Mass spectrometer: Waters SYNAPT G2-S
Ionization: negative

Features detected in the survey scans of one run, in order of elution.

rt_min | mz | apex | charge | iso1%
1.04 | 340.063 | 4.5e2 | - | -
1.04 | 126.056 | 3.0e2 | - | -
1.04 | 400.008 | 2.5e2 | - | -
1.04 | 246.062 | 2.4e2 | - | -
1.04 | 355.029 | 2.4e2 | - | -
1.05 | 236.971 | 3.9e3 | - | -
1.05 | 293.033 | 1.6e3 | - | -
1.05 | 148.033 | 1.2e3 | - | -
1.05 | 133.050 | 1.1e3 | - | -
1.05 | 324.075 | 1.1e3 | - | -
1.05 | 481.069 | 1.1e3 | - | -
1.05 | 186.041 | 8.3e2 | - | -
1.05 | 163.040 | 6.2e2 | - | -
1.05 | 555.096 | 4.5e2 | - | -
1.05 | 284.088 | 3.6e2 | - | -
1.07 | 187.024 | 4.0e3 | - | -
1.07 | 189.040 | 3.9e3 | - | -
1.07 | 180.066 | 2.9e3 | - | -
1.07 | 142.050 | 2.5e3 | - | -
1.07 | 382.138 | 1.8e3 | - | -
1.07 | 100.040 | 1.3e3 | - | -
1.07 | 192.052 | 1.3e3 | - | -
1.07 | 364.125 | 1.2e3 | - | -
1.07 | 435.079 | 7.8e2 | - | -
1.07 | 321.081 | 6.4e2 | - | -
1.07 | 202.072 | 6.1e2 | - | -
1.07 | 238.038 | 5.9e2 | - | -
1.07 | 305.088 | 5.0e2 | - | -
1.07 | 345.971 | 3.8e2 | - | -
1.07 | 297.022 | 3.3e2 | - | -
1.07 | 146.045 | 2.8e2 | - | -
1.07 | 371.020 | 2.7e2 | - | -
1.07 | 291.069 | 2.5e2 | - | -
1.07 | 276.015 | 2.2e2 | - | -
1.09 | 282.006 | 4.2e3 | - | -
1.09 | 351.119 | 3.4e3 | - | -
1.09 | 201.088 | 2.6e3 | - | -
1.09 | 160.061 | 2.3e3 | - | -
1.09 | 199.006 | 2.1e3 | - | -
1.09 | 279.071 | 1.7e3 | - | -
1.09 | 168.981 | 1.3e3 | - | -
1.09 | 150.970 | 5.1e2 | - | -
1.09 | 439.066 | 3.8e2 | - | -
1.11 | 317.051 | 4.0e3 | - | -
1.11 | 297.979 | 2.5e3 | - | -
1.11 | 135.029 | 9.9e2 | - | -
1.11 | 131.034 | 9.5e2 | - | -
1.11 | 234.991 | 8.9e2 | - | -
1.11 | 296.117 | 6.9e2 | - | -
1.11 | 193.035 | 6.7e2 | - | -
1.11 | 207.014 | 5.8e2 | - | -
1.11 | 327.130 | 4.2e2 | - | -
1.13 | 174.077 | 3.8e3 | - | -
1.13 | 581.172 | 3.6e3 | 1 | 17
1.13 | 281.028 | 2.6e3 | - | -
1.13 | 257.077 | 1.4e3 | - | -
1.13 | 269.028 | 6.8e2 | - | -
1.13 | 396.054 | 6.8e2 | - | -
1.13 | 103.040 | 6.5e2 | - | -
1.13 | 310.059 | 5.6e2 | - | -
1.13 | 314.019 | 4.4e2 | - | -
1.13 | 299.037 | 4.1e2 | - | -
1.13 | 294.064 | 3.5e2 | - | -
1.15 | 217.976 | 2.0e3 | - | -
1.15 | 173.986 | 1.9e3 | - | -
1.15 | 272.041 | 1.5e3 | - | -
1.15 | 424.049 | 1.5e3 | - | -
1.15 | 190.965 | 1.0e3 | - | -
1.15 | 368.059 | 9.1e2 | - | -
1.15 | 257.028 | 8.7e2 | - | -
1.15 | 286.104 | 8.4e2 | - | -
1.15 | 188.002 | 8.4e2 | - | -
1.15 | 194.991 | 3.7e2 | - | -
1.15 | 349.079 | 3.6e2 | - | -
1.15 | 120.012 | 2.3e2 | - | -
1.17 | 142.050 | 3.0e3 | - | -
1.17 | 357.086 | 2.3e3 | - | -
1.17 | 634.072 | 2.1e3 | - | -
1.17 | 100.040 | 1.9e3 | - | -
1.17 | 217.035 | 1.8e3 | - | -
1.17 | 257.060 | 1.4e3 | - | -
1.17 | 300.072 | 1.2e3 | - | -
1.17 | 199.024 | 1.1e3 | - | -
1.17 | 295.104 | 9.3e2 | - | -
1.17 | 286.004 | 9.2e2 | - | -
1.17 | 232.047 | 8.9e2 | - | -
1.17 | 155.034 | 8.8e2 | - | -
1.17 | 340.985 | 6.1e2 | - | -
1.17 | 312.072 | 5.1e2 | - | -
1.17 | 353.050 | 4.4e2 | - | -
1.17 | 218.049 | 4.4e2 | - | -
1.17 | 262.039 | 4.2e2 | - | -
1.17 | 251.053 | 2.5e2 | - | -
1.19 | 159.029 | 4.1e3 | - | -
1.19 | 115.039 | 1.6e3 | - | -
1.19 | 130.051 | 1.5e3 | - | -
1.19 | 283.088 | 1.1e3 | - | -
1.19 | 815.319 | 9.5e2 | - | -
1.19 | 346.057 | 9.3e2 | - | -
1.19 | 160.025 | 8.6e2 | - | -
